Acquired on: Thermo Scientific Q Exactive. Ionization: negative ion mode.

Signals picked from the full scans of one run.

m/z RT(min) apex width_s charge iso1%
122.033 12.40 1.7e5 32 1 8
140.964 12.41 2.1e5 4 - -
96.939 12.41 7.3e4 4 - -
83.001 12.41 4.9e4 17 - -
217.108 12.41 3.2e4 21 - -
96.939 12.44 7.1e4 5 - -
105.955 12.44 6.2e4 6 - -
277.129 12.44 4.5e4 205 - -
97.000 12.46 7.6e4 17 - -
156.998 12.46 7.1e4 4 - -
83.049 12.46 4.9e4 21 - -
223.020 12.47 1.7e5 165 - -
136.863 12.47 4.2e4 85 - -
98.025 12.48 2.7e5 2 - -
116.035 12.48 1.3e5 2 - -
130.051 12.48 8.7e4 2 - -
127.997 12.48 8.5e4 62 - -
118.993 12.48 8.0e4 3 - -
92.034 12.48 7.8e4 2 - -
143.991 12.48 6.1e4 94 - -
121.039 12.48 5.8e4 2 - -
99.009 12.48 4.9e4 384 - -
158.082 12.48 4.6e4 3 - -
118.051 12.48 4.6e4 2 - -
119.077 12.48 4.2e4 13 - -
116.973 12.48 3.9e4 3 - -
172.098 12.48 3.4e4 3 - -
127.015 12.48 3.2e4 11 - -
105.955 12.49 5.3e4 2 - -
260.976 12.50 1.1e5 297 - -
156.998 12.50 6.9e4 2 - -
141.070 12.51 2.1e5 4 - -
96.939 12.52 6.4e4 8 - -
105.955 12.53 5.9e4 7 - -
200.955 12.56 3.4e4 294 - -
96.939 12.57 7.1e4 14 - -
156.998 12.58 7.5e4 5 - -
203.023 12.58 5.2e4 49 - -
143.916 12.60 1.3e5 47 - -
299.006 12.60 3.5e4 39 - -
